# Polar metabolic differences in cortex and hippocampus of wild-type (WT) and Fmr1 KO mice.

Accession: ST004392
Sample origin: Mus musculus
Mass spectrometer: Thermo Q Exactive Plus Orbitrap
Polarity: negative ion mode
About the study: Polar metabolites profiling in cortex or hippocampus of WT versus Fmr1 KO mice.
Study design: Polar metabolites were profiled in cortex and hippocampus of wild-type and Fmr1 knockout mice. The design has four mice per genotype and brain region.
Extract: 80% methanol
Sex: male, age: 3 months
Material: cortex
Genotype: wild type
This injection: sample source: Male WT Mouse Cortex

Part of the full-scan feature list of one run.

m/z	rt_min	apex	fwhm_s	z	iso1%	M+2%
241.144	1.83	7.8e4	14	-	-	-
188.111	1.83	7.5e4	12	-	-	-
229.144	1.83	5.9e4	21	-	-	-
195.138	1.83	5.8e4	20	-	-	-
209.118	1.83	5.6e4	19	-	-	-
191.107	1.83	5.3e4	14	-	-	-
187.133	1.83	4.9e4	13	-	-	-
311.150	1.83	4.6e4	16	-	-	-
165.128	1.83	4.3e4	10	-	-	-
181.123	1.83	4.0e4	6	-	-	-
271.207	1.83	3.4e4	10	-	-	-
584.358	1.84	6.4e4	35	-	-	-
255.160	1.84	6.2e4	13	-	-	-
435.252	1.84	5.7e4	33	1	27	-
123.044	1.86	1.7e5	140	-	-	-
80.263	1.86	9.3e4	12	-	-	-
209.094	1.86	8.7e4	9	-	-	-
73.028	1.86	5.2e4	22	-	-	-
96.976	1.86	5.1e4	22	-	-	-
195.102	1.86	4.0e4	6	-	-	-
796.563	1.86	3.2e4	6	-	-	-
249.113	1.86	1.6e5	9	-	-	-
270.208	1.86	6.6e4	10	-	-	-
582.342	1.86	6.0e4	33	-	-	-
91.029	1.88	3.1e5	22	-	-	-
130.040	1.88	2.0e5	9	-	-	-
171.067	1.88	1.9e5	9	-	-	-
107.043	1.88	1.2e5	7	-	-	-
557.330	1.88	1.0e5	27	-	-	-
80.337	1.88	9.0e4	6	-	-	-
108.019	1.88	7.1e4	9	-	-	-
283.155	1.88	6.7e4	23	-	-	-
113.060	1.88	5.8e4	19	-	-	-
149.009	1.88	4.7e4	12	-	-	-
215.165	1.88	4.7e4	13	-	-	-
223.134	1.88	4.6e4	25	-	-	-
287.223	1.88	3.6e4	20	-	-	-
406.148	1.88	2.2e5	10	1	20	9
225.089	1.88	4.7e4	4	-	-	-
329.233	1.88	4.1e4	22	-	-	-
259.112	1.90	2.0e5	9	1	15	-
221.082	1.90	1.9e5	7	-	-	-
201.113	1.90	1.8e5	13	-	-	-
721.681	1.90	1.7e5	22	3	127	-
80.300	1.90	1.5e5	13	-	-	-
80.263	1.90	1.3e5	12	-	-	-
509.112	1.90	9.4e4	13	-	-	-
75.007	1.90	5.1e4	17	-	-	-
199.133	1.90	4.8e4	20	-	-	-
110.999	1.90	4.7e4	14	-	-	-
135.944	1.90	4.3e4	10	-	-	-
81.338	1.90	4.0e4	7	-	-	-
80.374	1.90	3.6e4	9	-	-	-
225.124	1.91	5.8e4	9	-	-	-
153.091	1.93	7.3e4	32	-	-	-
512.655	1.93	5.6e4	16	1	33	-
349.003	1.93	5.4e4	14	-	-	-
256.192	1.93	5.0e4	9	-	-	-
117.018	1.93	4.9e4	16	-	-	-
137.060	1.93	4.6e4	14	-	-	-
219.602	1.93	4.5e4	9	-	-	-
217.108	1.93	3.9e4	7	-	-	-
286.203	1.93	3.6e4	10	-	-	-
440.211	1.93	5.0e4	12	1	34	-
227.129	1.95	1.2e5	20	-	-	-
199.097	1.95	1.2e5	19	-	-	-
141.091	1.95	1.2e5	16	-	-	-
127.112	1.95	8.9e4	9	-	-	-
116.927	1.95	4.5e4	20	-	-	-
215.128	1.95	4.2e4	6	-	-	-
197.118	1.95	3.5e4	6	-	-	-
299.223	1.95	3.4e4	13	-	-	-
353.234	1.96	2.8e5	10	1	23	-
449.170	1.96	4.2e4	10	-	-	-
260.096	1.96	3.8e4	9	-	-	-
513.156	1.96	3.3e4	12	2	56	-
121.028	1.98	2.7e5	62	-	-	-
301.158	1.98	2.0e5	13	1	17	-
347.634	1.98	1.1e5	12	2	30	-
155.107	1.98	1.1e5	20	-	-	-
185.117	1.98	8.5e4	26	-	-	-
696.275	1.98	7.3e4	12	1	41	-
202.054	1.98	5.6e4	7	-	-	-
288.091	1.98	5.5e4	9	-	-	-
271.155	1.98	5.3e4	23	-	-	-
155.070	1.98	5.2e4	10	-	-	-
200.129	1.98	5.2e4	6	-	-	-
735.415	1.98	4.1e4	7	-	-	-
371.244	1.98	4.0e4	19	-	-	-
285.113	1.98	3.3e4	9	-	-	-
343.213	1.98	4.2e4	22	-	-	-
374.175	1.98	3.8e4	9	-	-	-
340.626	2.00	1.4e5	10	2	35	-
125.096	2.00	1.0e5	17	-	-	-
225.007	2.00	4.6e4	7	-	-	-
934.005	2.00	4.0e4	6	-	-	-
303.138	2.00	2.5e5	7	1	17	-
107.043	2.02	1.4e5	10	-	-	-
159.102	2.02	8.4e4	16	-	-	-
170.996	2.02	6.8e4	26	-	-	-
277.156	2.02	6.0e4	7	-	-	-
333.008	2.02	5.4e4	12	-	-	-
298.669	2.02	3.8e4	12	-	-	-
289.166	2.02	3.6e4	6	-	-	-
334.133	2.02	3.3e4	4	-	-	-
514.285	2.03	2.4e5	9	1	27	-
682.259	2.03	1.9e5	12	1	51	-
405.144	2.03	7.7e4	7	-	-	-
378.242	2.03	4.8e4	10	-	-	-
346.106	2.03	3.8e4	12	-	-	-
369.228	2.05	3.1e5	12	1	21	-
635.542	2.05	2.5e5	3	-	-	-
243.171	2.05	7.0e4	6	-	-	-
642.300	2.05	5.9e4	4	-	-	-
221.118	2.05	5.8e4	9	-	-	-
616.253	2.05	4.6e4	16	-	-	-
269.103	2.05	3.8e4	12	-	-	-
255.087	2.05	3.8e4	9	-	-	-
314.209	2.05	3.7e4	7	-	-	-
263.140	2.05	3.5e4	4	-	-	-
344.036	2.05	3.4e4	6	-	-	-
283.119	2.05	3.2e4	16	-	-	-
635.290	2.05	2.3e5	4	2	91	-
667.275	2.05	1.6e5	6	1	28	-
321.095	2.05	1.3e5	6	-	-	-
431.229	2.05	1.3e5	7	-	-	-
229.108	2.05	1.2e5	7	-	-	-
361.118	2.05	1.1e5	6	-	-	-
390.171	2.05	9.9e4	4	-	-	-
624.284	2.05	9.6e4	4	-	-	-
636.044	2.05	8.3e4	5	-	-	-
557.125	2.05	6.0e4	9	-	-	-
301.121	2.05	5.2e4	10	-	-	-
530.280	2.05	3.7e4	6	-	-	-
436.173	2.05	3.4e4	6	-	-	-
699.265	2.05	3.3e4	9	-	-	-
261.067	2.05	3.1e4	7	-	-	-
713.355	2.07	3.0e5	6	3	173	-
558.250	2.07	2.2e5	4	-	-	-
157.086	2.07	1.9e5	9	-	-	-
228.160	2.07	1.9e5	5	-	-	-
608.034	2.07	1.9e5	3	-	-	-
175.097	2.07	1.8e5	4	-	-	-
145.086	2.07	1.8e5	6	-	-	-
531.010	2.07	1.7e5	3	2	62	-
842.733	2.07	1.7e5	6	3	173	-
624.535	2.07	1.6e5	4	-	-	-
177.089	2.07	1.6e5	6	-	-	-
79.856	2.07	1.4e5	6	-	-	-
79.781	2.07	1.3e5	6	-	-	-
628.805	2.07	1.3e5	4	-	-	-
241.108	2.07	1.2e5	6	-	-	-
189.113	2.07	1.2e5	7	-	-	-
188.038	2.07	1.2e5	6	-	-	-
257.139	2.07	1.1e5	6	-	-	-
173.117	2.07	1.1e5	20	-	-	-
607.534	2.07	1.0e5	3	-	-	-
152.534	2.07	9.8e4	7	-	-	-
215.110	2.07	9.5e4	6	-	-	-
597.279	2.07	9.1e4	4	-	-	-
281.139	2.07	8.9e4	12	-	-	-
177.055	2.07	8.7e4	6	-	-	-
676.809	2.07	8.6e4	4	-	-	-
183.102	2.07	8.6e4	9	-	-	-
169.086	2.07	8.3e4	17	-	-	-
255.124	2.07	7.8e4	13	-	-	-
558.652	2.07	7.7e4	4	-	-	-
225.113	2.07	7.6e4	6	-	-	-
245.139	2.07	7.5e4	6	-	-	-
524.244	2.07	7.4e4	10	-	-	-
185.045	2.07	6.4e4	10	-	-	-
239.092	2.07	6.1e4	7	-	-	-
563.656	2.07	6.0e4	6	-	-	-
271.119	2.07	5.6e4	17	-	-	-
385.223	2.07	5.5e4	7	-	-	-
563.455	2.07	5.5e4	3	-	-	-
297.135	2.07	5.0e4	23	-	-	-
287.114	2.07	4.9e4	4	-	-	-
301.129	2.07	4.8e4	6	-	-	-
549.848	2.08	2.9e5	4	-	-	-
549.447	2.08	2.9e5	4	-	-	-
613.783	2.08	2.9e5	4	-	-	-
558.049	2.08	2.2e5	4	-	-	-
687.312	2.08	2.1e5	5	2	46	-
232.065	2.08	1.6e5	4	-	-	-
687.061	2.08	1.5e5	4	2	96	-
229.071	2.08	1.5e5	5	-	-	-
617.800	2.08	1.4e5	5	-	-	-
550.250	2.08	1.4e5	4	-	-	-
557.849	2.08	1.4e5	4	-	-	-
607.783	2.08	1.4e5	4	2	83	-
229.155	2.08	1.4e5	6	-	-	-
697.815	2.08	1.3e5	4	-	-	-
623.194	2.08	1.3e5	5	1	28	-
531.260	2.08	1.3e5	4	2	42	-
628.553	2.08	1.1e5	4	-	-	-
541.245	2.08	1.1e5	4	-	-	-
597.027	2.08	1.0e5	4	-	-	-
315.181	2.08	9.5e4	6	-	-	-
498.192	2.08	9.3e4	5	-	-	-
243.124	2.08	9.3e4	7	-	-	-
558.451	2.08	9.2e4	5	-	-	-
271.192	2.08	9.1e4	5	-	-	-
628.302	2.08	9.0e4	4	-	-	-
225.149	2.08	8.9e4	7	-	-	-
465.122	2.08	8.7e4	6	-	-	-
239.147	2.08	8.2e4	4	-	-	-
620.790	2.08	7.9e4	3	-	-	-
618.050	2.08	7.4e4	6	-	-	-
427.219	2.08	6.8e4	4	-	-	-
563.857	2.08	6.8e4	4	-	-	-
638.306	2.08	6.5e4	7	-	-	-
479.101	2.08	6.3e4	4	-	-	-
299.150	2.08	6.2e4	36	-	-	-
316.167	2.08	6.1e4	7	-	-	-
358.198	2.08	6.0e4	6	-	-	-
313.202	2.08	5.7e4	6	-	-	-
618.787	2.08	5.5e4	4	-	-	-
607.282	2.08	5.5e4	4	-	-	-
695.068	2.08	5.5e4	4	-	-	-
437.291	2.08	5.3e4	4	-	-	-
273.135	2.08	5.1e4	17	-	-	-
472.213	2.08	4.9e4	6	-	-	-
698.315	2.08	4.3e4	4	-	-	-
330.203	2.08	3.5e4	7	-	-	-
648.243	2.08	3.3e4	9	-	-	-
261.128	2.08	3.1e4	6	-	-	-
253.108	2.08	3.1e4	20	-	-	-
300.193	2.08	3.0e4	9	-	-	-
202.108	2.10	2.6e5	4	-	-	-
215.092	2.10	2.1e5	9	-	-	-
165.055	2.10	2.0e5	6	-	-	-
261.134	2.10	1.7e5	4	-	-	-
206.082	2.10	1.6e5	6	-	-	-
185.081	2.10	1.5e5	30	-	-	-
163.062	2.10	1.5e5	7	-	-	-
550.049	2.10	1.4e5	4	-	-	-
150.066	2.10	1.4e5	14	-	-	-
306.077	2.10	1.4e5	9	-	-	-
815.728	2.10	1.4e5	4	-	-	-
301.166	2.10	1.3e5	4	-	-	-
465.286	2.10	1.3e5	5	1	30	-
500.208	2.10	1.3e5	6	1	18	-
637.972	2.10	1.2e5	4	-	-	-
381.124	2.10	1.1e5	5	-	-	-
555.254	2.10	1.1e5	4	-	-	-
273.092	2.10	1.1e5	5	-	-	-
257.176	2.10	1.1e5	4	-	-	-
417.213	2.10	1.1e5	4	-	-	-
555.053	2.10	1.1e5	4	-	-	-
227.092	2.10	1.0e5	5	-	-	-
303.077	2.10	9.3e4	4	-	-	-
819.048	2.10	9.3e4	6	-	-	-
541.045	2.10	9.3e4	5	-	-	-
127.075	2.10	8.9e4	9	-	-	-
207.012	2.10	8.9e4	12	-	-	-
621.041	2.10	8.7e4	4	-	-	-
299.186	2.10	8.5e4	4	-	-	-
697.563	2.10	8.3e4	5	2	105	-
243.087	2.10	8.2e4	4	-	-	-
610.287	2.10	7.7e4	5	-	-	-
403.198	2.10	6.9e4	5	-	-	-
432.181	2.10	6.6e4	6	-	-	-
610.539	2.10	6.5e4	6	-	-	-
676.558	2.10	6.5e4	3	-	-	-
596.777	2.10	6.4e4	5	-	-	-
342.167	2.10	6.4e4	3	-	-	-
383.192	2.10	6.3e4	4	-	-	-
694.320	2.10	6.0e4	4	-	-	-
287.150	2.10	5.8e4	6	-	-	-
239.104	2.10	5.5e4	4	-	-	-
371.230	2.10	5.3e4	4	-	-	-
357.214	2.10	5.2e4	3	-	-	-
477.086	2.10	5.1e4	4	-	-	-
259.119	2.10	5.1e4	6	-	-	-
329.197	2.10	5.0e4	6	-	-	-
476.208	2.10	4.7e4	6	-	-	-
275.150	2.10	4.6e4	4	-	-	-
257.103	2.10	4.6e4	12	-	-	-
275.106	2.10	4.5e4	3	-	-	-
440.169	2.10	4.4e4	4	-	-	-
245.103	2.10	4.2e4	4	-	-	-
433.877	2.10	4.0e4	6	3	65	-
451.107	2.10	3.9e4	6	-	-	-
448.212	2.10	3.9e4	4	-	-	-
301.202	2.10	3.6e4	13	-	-	-
357.192	2.10	3.5e4	6	-	-	-
479.302	2.10	3.3e5	6	-	-	-
236.093	2.10	2.5e5	5	1	14	-
460.176	2.10	2.2e5	5	1	19	-
527.284	2.10	1.2e5	9	1	21	-
317.091	2.10	1.2e5	8	-	-	-
451.307	2.10	8.1e4	7	1	37	-
243.160	2.10	8.0e4	5	-	-	-
456.181	2.10	7.5e4	4	-	-	-
551.219	2.10	7.2e4	6	-	-	-
516.202	2.10	7.0e4	4	-	-	-
391.199	2.10	5.7e4	7	-	-	-
389.182	2.10	5.3e4	4	-	-	-
344.183	2.10	5.1e4	4	-	-	-
520.277	2.10	5.1e4	4	-	-	-
669.290	2.10	4.6e4	7	-	-	-
502.224	2.10	4.4e4	4	-	-	-
277.123	2.10	4.0e4	14	-	-	-
273.171	2.10	3.6e4	7	-	-	-
512.208	2.10	3.6e4	6	-	-	-
329.161	2.10	3.4e4	9	-	-	-
243.135	2.10	3.3e4	4	-	-	-
554.218	2.10	3.2e4	6	-	-	-
78.779	2.12	1.4e5	9	-	-	-
82.040	2.12	1.1e5	15	-	-	-
409.155	2.12	5.5e4	13	-	-	-
226.108	2.12	3.7e4	7	-	-	-
295.140	2.12	3.5e4	4	-	-	-
458.161	2.12	3.2e4	15	-	-	-
225.077	2.12	3.1e4	3	-	-	-
728.153	2.14	1.8e5	10	1	33	-
172.097	2.14	6.7e4	25	-	-	-
272.054	2.15	3.5e4	19	-	-	-
229.029	2.17	4.5e4	16	-	-	-
822.585	2.17	3.4e4	26	-	-	-
904.468	2.19	4.2e4	16	-	-	-
199.061	2.19	3.6e4	46	-	-	-
342.567	2.19	3.3e4	7	-	-	-
182.045	2.22	4.3e4	12	-	-	-
848.603	2.22	3.3e4	16	-	-	-
271.051	2.22	3.1e5	28	-	-	-
92.024	2.24	1.6e5	7	-	-	-
131.035	2.24	1.3e5	15	-	-	-
107.024	2.24	9.0e4	7	-	-	-
110.035	2.24	6.0e4	9	-	-	-
114.018	2.24	5.3e4	6	-	-	-
172.062	2.24	5.2e4	7	-	-	-
99.019	2.24	5.1e4	4	-	-	-
123.901	2.24	4.7e4	25	-	-	-
96.055	2.24	4.1e4	6	-	-	-
108.055	2.24	3.9e4	7	-	-	-
100.039	2.24	3.6e4	10	-	-	-
113.060	2.24	3.4e4	29	-	-	-
162.957	2.24	3.4e4	25	-	-	-
199.006	2.27	5.3e4	22	-	-	-
795.560	2.27	4.8e4	28	-	-	-
146.071	2.27	4.5e4	7	-	-	-
183.066	2.27	3.4e4	7	-	-	-
925.477	2.29	3.3e4	6	1	91	-
213.963	2.31	2.6e5	17	1	9	-
155.070	2.31	3.8e4	32	-	-	-
121.028	2.34	3.0e5	10	-	-	-
174.022	2.34	4.3e4	22	-	-	-
134.006	2.36	1.5e5	26	-	-	-
220.065	2.36	1.0e5	22	-	-	-
125.060	2.36	8.9e4	39	-	-	-
100.984	2.36	3.5e4	86	-	-	-
938.486	2.36	3.1e4	19	-	-	-
187.061	2.39	1.7e5	41	-	-	-
273.065	2.39	7.3e4	36	-	-	-
196.010	2.41	8.4e4	19	-	-	-
145.051	2.44	2.5e5	7	-	-	-
91.029	2.44	1.9e5	6	-	-	-
131.035	2.44	1.5e5	7	-	-	-
136.050	2.44	1.3e5	12	-	-	-
131.070	2.44	7.6e4	45	-	-	-
107.024	2.44	6.6e4	7	-	-	-
928.471	2.44	5.4e4	57	-	-	-
146.071	2.44	5.3e4	9	-	-	-
160.051	2.44	4.1e4	6	-	-	-
114.018	2.44	3.9e4	9	-	-	-
180.033	2.44	3.3e4	23	-	-	-
97.039	2.44	3.1e4	10	-	-	-
108.044	2.46	3.5e4	19	-	-	-
138.019	2.48	6.5e4	29	-	-	-
201.113	2.48	4.6e4	71	-	-	-
91.029	2.53	1.5e5	4	-	-	-
191.057	2.53	4.9e4	48	-	-	-
74.989	2.53	3.6e4	54	-	-	-
133.040	2.58	4.6e4	10	-	-	-
97.039	2.58	3.9e4	7	-	-	-
91.029	2.61	2.2e5	12	-	-	-
92.024	2.61	1.6e5	25	-	-	-
186.078	2.61	1.2e5	39	-	-	-
147.067	2.61	1.2e5	28	-	-	-
122.035	2.61	1.1e5	9	-	-	-
172.062	2.61	6.8e4	7	-	-	-
96.055	2.61	5.6e4	36	-	-	-
202.073	2.61	4.7e4	7	-	-	-
135.055	2.61	4.4e4	29	-	-	-
123.019	2.61	4.0e4	19	-	-	-
150.030	2.61	3.3e4	6	-	-	-
139.050	2.61	3.1e4	9	-	-	-
125.034	2.63	1.7e5	9	-	-	-
143.107	2.65	2.8e5	12	-	-	-
121.028	2.68	2.8e5	10	-	-	-
173.081	2.68	1.2e5	41	-	-	-
135.944	2.73	4.2e4	59	-	-	-
158.081	2.73	3.7e4	56	-	-	-
151.039	2.73	3.3e4	93	-	-	-
124.050	2.75	1.0e5	40	-	-	-
184.062	2.75	5.1e4	33	-	-	-
136.996	2.75	4.6e4	159	-	-	-
127.050	2.75	4.4e4	35	-	-	-
